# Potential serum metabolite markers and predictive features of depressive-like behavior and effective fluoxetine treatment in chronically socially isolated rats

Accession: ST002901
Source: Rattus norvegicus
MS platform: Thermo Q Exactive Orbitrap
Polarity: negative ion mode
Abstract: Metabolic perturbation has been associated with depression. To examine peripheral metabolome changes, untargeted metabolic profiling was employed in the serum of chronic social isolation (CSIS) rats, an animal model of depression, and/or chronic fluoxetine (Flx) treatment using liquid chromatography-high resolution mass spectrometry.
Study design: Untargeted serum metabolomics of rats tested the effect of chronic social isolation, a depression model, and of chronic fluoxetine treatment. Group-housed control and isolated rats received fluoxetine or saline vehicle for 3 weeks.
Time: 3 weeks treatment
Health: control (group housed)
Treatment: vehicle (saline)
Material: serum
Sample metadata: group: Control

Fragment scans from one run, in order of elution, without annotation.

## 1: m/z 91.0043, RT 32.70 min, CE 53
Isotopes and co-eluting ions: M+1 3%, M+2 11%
50.0930 79
51.7118 93
52.4833 98
67.4528 100
75.4980 94

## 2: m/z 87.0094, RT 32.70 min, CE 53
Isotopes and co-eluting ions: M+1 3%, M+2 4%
53.9310 93
55.0138 79
64.6765 100

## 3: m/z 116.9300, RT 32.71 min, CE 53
73.0297 23
73.9874 17
99.9267 100
116.9299 94

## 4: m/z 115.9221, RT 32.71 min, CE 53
53.2065 81
54.4749 86
65.7571 95
70.5153 87
73.9296 90
112.3148 99
114.2554 100

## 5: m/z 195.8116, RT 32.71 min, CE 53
59.7008 97
90.7248 87
101.8962 89
122.8965 88
129.4325 92
130.3296 88
176.4078 100
178.2452 91
188.1696 100

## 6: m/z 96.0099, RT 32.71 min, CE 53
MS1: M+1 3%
54.6500 39
62.9862 41
68.0141 100
69.2047 48

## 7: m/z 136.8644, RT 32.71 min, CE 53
53.8604 62
65.6110 66
69.4603 65
78.7719 73
82.0543 78
93.0355 100
96.4113 77
136.8647 76

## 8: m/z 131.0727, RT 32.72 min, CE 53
50.0239 79
50.3343 78
51.8195 75
70.1395 89
74.7802 98
103.1833 90
127.9567 100

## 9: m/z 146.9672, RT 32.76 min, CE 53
61.9883 100

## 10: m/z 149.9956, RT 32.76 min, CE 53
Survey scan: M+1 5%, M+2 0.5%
52.2906 50
69.6356 55
77.4303 55
80.2162 61
81.9592 50
86.4008 54
102.4428 59
106.0059 100
149.9961 74

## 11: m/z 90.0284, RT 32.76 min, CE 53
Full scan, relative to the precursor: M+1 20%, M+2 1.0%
54.2039 27
66.2692 35
79.1415 29
90.0285 100

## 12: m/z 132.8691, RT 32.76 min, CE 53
58.5392 40
69.3687 36
82.9060 40
85.5582 44
119.3112 45
129.6467 44
132.8693 100

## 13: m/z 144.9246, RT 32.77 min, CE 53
50.0076 63
51.7043 71
53.5279 64
54.3636 71
78.7821 86
83.0505 94
93.6351 89
117.1983 100

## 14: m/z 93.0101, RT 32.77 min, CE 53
58.0325 56
65.0147 67
69.9049 60
93.0104 100

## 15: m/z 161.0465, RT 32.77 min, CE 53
55.6623 68
91.4047 91
107.7629 90
158.3664 100

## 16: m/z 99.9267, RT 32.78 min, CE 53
52.5411 100
53.5803 99
54.5188 97

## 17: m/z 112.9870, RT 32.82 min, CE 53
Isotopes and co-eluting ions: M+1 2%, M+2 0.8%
57.2761 41
68.9958 100

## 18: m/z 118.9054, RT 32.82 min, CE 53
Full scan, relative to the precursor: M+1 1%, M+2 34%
60.5490 80
63.6216 85
82.9339 83
87.9444 92
99.1672 97
116.4267 100

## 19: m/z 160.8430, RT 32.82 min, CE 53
78.3304 75
80.0950 84
81.2419 78
82.1020 100

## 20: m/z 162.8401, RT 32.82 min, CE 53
53.8844 83
56.8651 81
70.1752 94
70.8016 94
88.1804 100
113.0727 91

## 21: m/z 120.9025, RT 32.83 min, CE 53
63.0945 88
75.8213 100

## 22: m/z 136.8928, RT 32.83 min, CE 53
61.1435 63
110.7279 75
120.3852 76
130.9854 82
136.8932 100

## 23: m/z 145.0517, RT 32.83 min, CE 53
71.7909 88
71.9285 80
72.4993 83
91.1855 92
108.6188 100

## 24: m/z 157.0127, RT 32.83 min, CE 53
52.1660 83
61.7080 95
64.3943 83
72.4769 100
77.7778 84
91.9760 97
95.5214 90
146.4119 93

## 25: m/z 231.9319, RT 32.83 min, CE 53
61.9882 100
70.9958 50
165.9955 60
223.8698 61

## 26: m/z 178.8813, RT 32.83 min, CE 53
50.1858 75
62.8414 72
79.2190 78
91.9757 97
100.9429 84
117.4490 100
119.2000 89
157.8387 90

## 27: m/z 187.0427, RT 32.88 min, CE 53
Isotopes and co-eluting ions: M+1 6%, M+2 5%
56.9880 37
63.9670 37
71.9817 38
115.0216 100
127.1675 47
160.1776 42
187.0422 84

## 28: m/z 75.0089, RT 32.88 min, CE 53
74.9531 57
75.0088 100

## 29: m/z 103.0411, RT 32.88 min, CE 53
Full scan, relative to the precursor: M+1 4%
53.1421 92
57.6619 81
58.8773 88
58.9291 92
59.1591 99
62.8579 100

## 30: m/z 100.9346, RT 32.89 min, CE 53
56.5169 79
67.3585 83
71.2245 100
91.9736 93

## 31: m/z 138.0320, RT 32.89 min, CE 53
82.5456 65
83.3464 87
106.6730 65
133.3871 100

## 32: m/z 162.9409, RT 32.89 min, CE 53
60.9286 56
61.9881 100
113.8729 63

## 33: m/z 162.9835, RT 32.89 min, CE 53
52.7825 79
59.4782 97
62.4711 100
84.6749 99

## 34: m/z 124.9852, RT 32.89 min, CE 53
56.8707 68
61.9882 90
73.0593 90
111.8668 100

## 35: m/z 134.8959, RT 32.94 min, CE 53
89.9226 39
99.9270 71
119.9530 34
134.8961 100

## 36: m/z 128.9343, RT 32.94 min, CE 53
51.4113 64
63.4417 71
63.8001 68
73.7430 73
80.2925 78
93.5178 78
94.0052 79
95.3191 100
96.9528 69

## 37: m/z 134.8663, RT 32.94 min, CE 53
86.0751 26
99.9269 100
134.8667 99

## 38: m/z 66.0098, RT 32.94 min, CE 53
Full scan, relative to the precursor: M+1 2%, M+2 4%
50.0230 5
52.8146 5
66.0098 100

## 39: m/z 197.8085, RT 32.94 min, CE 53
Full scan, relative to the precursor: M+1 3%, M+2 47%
63.7890 68
73.8475 67
75.8206 91
84.5116 100
89.4812 69
90.8208 87
162.8423 97
168.1049 78

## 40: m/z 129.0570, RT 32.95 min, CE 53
52.7479 90
53.1286 65
54.1050 82
55.4877 88
72.3137 100
95.9657 86
107.6009 82

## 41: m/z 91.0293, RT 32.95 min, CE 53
60.8179 65
78.7364 76
79.1331 74
91.0297 100

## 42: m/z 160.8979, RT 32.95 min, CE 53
52.0476 76
53.3627 72
62.5693 82
69.2536 78
83.6295 79
87.2288 100
107.0987 83

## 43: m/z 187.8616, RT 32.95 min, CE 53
51.8487 65
59.5298 65
63.9108 62
70.2070 72
108.0298 74
143.1599 85
144.4698 100
153.3811 82

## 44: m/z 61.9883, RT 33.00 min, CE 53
61.9883 100

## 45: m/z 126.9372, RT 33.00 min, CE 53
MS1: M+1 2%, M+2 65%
82.9468 100
117.7399 99

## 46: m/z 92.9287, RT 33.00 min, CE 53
51.2968 88
53.0580 100
55.2274 87
69.9348 89

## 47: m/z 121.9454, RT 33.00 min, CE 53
52.6982 16
57.0225 16
57.3086 13
60.5881 15
61.9882 100
69.2849 15
75.0588 18
